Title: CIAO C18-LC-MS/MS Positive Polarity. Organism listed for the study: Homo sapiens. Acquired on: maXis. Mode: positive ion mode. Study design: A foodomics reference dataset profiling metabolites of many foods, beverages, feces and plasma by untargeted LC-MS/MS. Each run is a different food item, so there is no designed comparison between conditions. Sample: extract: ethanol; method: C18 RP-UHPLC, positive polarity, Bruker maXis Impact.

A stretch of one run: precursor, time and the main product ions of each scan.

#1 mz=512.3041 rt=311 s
123.0422;90,
209.0795;57,
255.2104;404,
256.2157;108,
267.1205;119,
339.2687;207,
340.2740;90,
414.3368;999,
415.3383;224,
416.3480;68

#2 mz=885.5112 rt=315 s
255.1195;24,
343.1654;73,
468.2485;47,
635.3403;25,
759.4164;30,
760.4283;124,
761.4304;90,
882.4858;22,
883.4938;148,
885.5126;999

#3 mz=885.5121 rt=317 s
209.0777;21,
343.1658;58,
468.2515;53,
593.3317;31,
635.3450;25,
759.4221;29,
760.4261;118,
761.4310;66,
883.4898;111,
885.5128;999

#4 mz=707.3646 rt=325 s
123.0418;158,
195.1006;143,
211.0938;157,
439.1892;141,
457.1969;186,
581.2633;167,
582.2842;248,
595.3501;220,
705.3563;155,
707.3655;999

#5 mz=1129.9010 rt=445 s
149.1335;28,
163.1490;31,
195.1390;32,
249.1852;30,
323.2737;44,
341.2847;134,
342.2876;35,
359.2951;999,
360.2984;255,
361.3011;37

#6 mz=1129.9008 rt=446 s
123.0411;33,
135.1186;31,
195.1382;37,
223.1672;31,
323.2736;58,
341.2829;130,
359.2953;999,
360.2990;188,
361.3007;59,
622.0300;45

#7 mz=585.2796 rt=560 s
123.0423;122,
137.0574;77,
181.0848;104,
197.0800;55,
209.0813;86,
255.1212;78,
299.1390;999,
300.1442;162,
301.1519;63,
329.1577;100

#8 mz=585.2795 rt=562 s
123.0424;200,
123.0806;132,
137.0582;173,
181.0830;137,
197.0795;136,
209.0779;181,
299.1396;999,
300.1431;208,
301.1555;129,
329.1598;166

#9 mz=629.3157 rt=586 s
123.0417;593,
137.0575;434,
181.0828;538,
195.0994;369,
197.0795;470,
255.1198;675,
311.1474;400,
313.1645;462,
325.1620;380,
329.1570;999

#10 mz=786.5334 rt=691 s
124.0877;999,
255.1220;121,
495.2677;281,
496.2720;111,
551.3289;497,
552.3324;178,
607.3922;478,
608.3965;228,
663.4537;350,
664.4590;197

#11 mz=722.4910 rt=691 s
439.2067;173,
495.2662;963,
496.2716;262,
551.3277;999,
552.3319;433,
607.3914;939,
608.3945;414,
663.4525;686,
664.4553;323,
685.4388;202

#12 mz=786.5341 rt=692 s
124.0871;999,
125.0893;75,
495.2657;320,
496.2684;103,
551.3291;387,
552.3330;144,
607.3911;437,
608.3969;207,
663.4503;327,
664.4576;167

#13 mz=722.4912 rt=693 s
439.2042;191,
495.2667;877,
496.2688;289,
551.3283;999,
552.3323;344,
607.3918;794,
608.3934;370,
663.4532;603,
664.4559;290,
685.4362;164

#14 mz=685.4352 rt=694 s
97.0663;35,
123.0807;47,
181.0844;40,
209.0802;43,
255.1186;53,
311.1451;31,
329.1567;57,
387.2025;34,
683.5949;34,
685.4352;999

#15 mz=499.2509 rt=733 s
123.0422;999,
124.0875;322,
177.0893;295,
181.0844;588,
193.0841;300,
195.0994;396,
197.0790;517,
235.1306;342,
237.1128;353,
255.1219;528

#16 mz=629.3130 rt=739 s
123.0427;433,
137.0579;274,
195.0993;235,
197.0787;326,
255.1200;338,
311.1458;272,
313.1631;380,
323.1472;264,
329.1568;999,
341.1581;245

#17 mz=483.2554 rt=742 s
123.0424;999,
137.0587;523,
163.0727;328,
181.0826;549,
193.0846;360,
209.0791;367,
223.0933;391,
237.1110;539,
255.1192;390,
483.2552;435

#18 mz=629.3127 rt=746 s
123.0420;458,
181.0848;505,
183.0626;415,
195.0997;360,
197.0795;408,
255.1201;386,
313.1636;346,
323.1466;349,
329.1571;999,
341.1548;332

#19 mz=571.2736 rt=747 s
123.0420;930,
137.0587;597,
181.0834;684,
195.1009;400,
197.0799;648,
209.0797;711,
255.1203;905,
267.1221;515,
313.1610;500,
329.1597;999

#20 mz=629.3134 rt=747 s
123.0424;599,
137.0575;351,
181.0842;369,
183.0618;320,
197.0788;332,
255.1219;383,
311.1480;357,
313.1622;353,
323.1458;402,
329.1563;999

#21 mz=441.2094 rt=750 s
123.0416;999,
137.0578;380,
181.0835;584,
183.0627;447,
193.0831;459,
197.0774;390,
209.0789;486,
223.0948;502,
237.1108;570,
255.1208;639

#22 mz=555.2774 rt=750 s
123.0421;999,
137.0582;582,
181.0839;691,
195.0999;543,
197.0775;483,
209.0790;710,
237.1100;793,
255.1204;539,
295.1518;406,
313.1624;493

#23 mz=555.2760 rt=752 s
123.0425;999,
181.0845;707,
195.0993;495,
197.0782;480,
209.0784;520,
223.0945;378,
235.1309;363,
237.1104;405,
255.1185;343,
295.1515;368

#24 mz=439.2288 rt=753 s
123.0418;999,
137.0572;309,
181.0845;382,
193.0840;451,
197.0769;281,
209.0791;639,
235.1309;461,
237.1106;449,
255.1223;366,
267.1202;288

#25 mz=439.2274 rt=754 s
123.0425;999,
137.0584;332,
177.0876;274,
181.0830;325,
193.0847;354,
209.0802;384,
237.1095;434,
251.1244;312,
267.1210;270,
439.2297;399

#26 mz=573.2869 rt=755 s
123.0417;636,
137.0578;466,
181.0836;583,
183.0634;387,
195.1003;400,
197.0777;464,
209.0793;389,
237.1095;444,
255.1214;503,
329.1586;999

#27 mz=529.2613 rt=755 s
123.0422;999,
137.0576;438,
181.0828;380,
197.0779;457,
209.0778;409,
223.0933;337,
255.1195;522,
267.1218;309,
283.1145;364,
329.1608;329

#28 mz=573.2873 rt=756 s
123.0420;844,
137.0569;449,
181.0841;555,
195.0983;471,
197.0789;409,
209.0788;432,
255.1205;470,
313.1619;423,
329.1577;999,
573.2817;310

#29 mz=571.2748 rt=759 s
123.0420;999,
181.0836;611,
183.0616;394,
195.0993;596,
197.0787;523,
209.0790;595,
255.1196;747,
313.1617;395,
329.1583;887,
569.2972;439

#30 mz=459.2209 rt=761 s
123.0422;999,
137.0585;565,
179.0703;327,
181.0845;450,
183.0639;379,
195.1004;391,
197.0777;438,
251.1248;318,
255.1203;899,
269.1362;465

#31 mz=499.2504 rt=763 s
123.0418;999,
137.0580;367,
163.0740;315,
181.0835;686,
183.0634;321,
193.0833;445,
197.0789;321,
209.0786;419,
237.1106;405,
255.1206;605

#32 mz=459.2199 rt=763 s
123.0418;999,
137.0577;573,
181.0831;582,
183.0612;564,
195.0977;366,
197.0781;459,
209.0789;450,
255.1208;772,
269.1375;398,
329.1578;349

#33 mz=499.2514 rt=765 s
123.0420;999,
137.0567;377,
177.0889;311,
181.0842;767,
183.0636;408,
195.0999;606,
197.0792;458,
209.0784;461,
237.1109;560,
255.1213;678

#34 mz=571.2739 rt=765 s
123.0422;959,
137.0581;499,
179.0693;525,
181.0838;937,
195.0991;532,
197.0772;708,
209.0786;589,
237.1098;522,
313.1621;638,
329.1567;999

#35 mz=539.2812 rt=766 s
123.0421;999,
137.0577;310,
181.0849;446,
195.1008;358,
209.0792;533,
223.0931;409,
237.1124;462,
253.1048;294,
295.1509;305,
539.2791;391

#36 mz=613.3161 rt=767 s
123.0419;892,
137.0575;473,
181.0836;776,
197.0789;430,
209.0785;621,
295.1511;534,
311.1466;434,
313.1628;665,
329.1568;999,
341.1585;515

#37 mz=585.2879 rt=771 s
123.0422;738,
137.0587;461,
181.0841;513,
197.0790;359,
209.0791;671,
223.0951;392,
255.1201;420,
267.1200;334,
313.1636;437,
329.1566;999

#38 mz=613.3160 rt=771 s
123.0421;773,
137.0568;536,
181.0839;619,
195.0983;298,
209.0780;349,
255.1202;474,
313.1632;294,
323.1476;291,
325.1622;307,
329.1566;999

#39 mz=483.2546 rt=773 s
123.0415;768,
137.0579;440,
181.0839;706,
193.0844;455,
195.0985;547,
209.0786;999,
223.0938;664,
237.1118;660,
295.1507;483,
483.2544;500

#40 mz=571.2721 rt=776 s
123.0419;999,
137.0574;549,
181.0834;807,
183.0638;423,
197.0797;552,
209.0789;667,
255.1206;647,
267.1208;401,
313.1640;408,
329.1566;788

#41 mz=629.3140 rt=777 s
123.0416;619,
137.0574;308,
181.0822;555,
195.1008;294,
197.0786;350,
209.0785;375,
255.1197;404,
313.1617;343,
323.1472;319,
329.1578;999

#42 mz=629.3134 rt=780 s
123.0412;412,
137.0575;280,
181.0833;441,
195.0994;385,
197.0797;318,
209.0799;287,
255.1222;423,
313.1625;455,
325.1608;280,
329.1578;999

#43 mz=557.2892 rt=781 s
123.0421;999,
137.0571;518,
181.0840;861,
197.0788;571,
209.0804;324,
237.1093;581,
255.1204;562,
311.1468;402,
313.1630;369,
329.1569;321

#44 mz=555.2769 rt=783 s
123.0417;999,
137.0574;450,
181.0836;697,
195.0997;446,
197.0797;330,
209.0791;447,
223.0941;329,
237.1099;556,
255.1215;428,
295.1513;366

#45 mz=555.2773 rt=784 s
123.0418;999,
181.0829;952,
193.0836;417,
195.0995;589,
209.0789;600,
237.1102;488,
295.1516;459,
311.1470;394,
329.1577;443,
553.2968;374

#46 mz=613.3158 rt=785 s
123.0416;999,
137.0576;391,
181.0850;547,
195.0995;385,
209.0790;444,
237.1093;460,
255.1199;498,
311.1461;417,
313.1630;423,
329.1581;566

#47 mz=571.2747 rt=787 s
123.0415;999,
137.0575;468,
181.0833;794,
197.0786;519,
209.0777;597,
255.1217;698,
295.1515;450,
311.1465;504,
313.1626;553,
329.1584;797

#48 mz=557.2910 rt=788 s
123.0421;999,
137.0570;520,
181.0842;824,
195.1000;555,
197.0779;624,
237.1104;535,
255.1202;543,
311.1461;515,
313.1617;476,
557.2910;517

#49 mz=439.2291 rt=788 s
123.0427;999,
181.0839;900,
193.0849;779,
209.0776;767,
223.0947;565,
237.1111;793,
251.1269;560,
267.1197;599,
437.2139;537,
439.2318;690
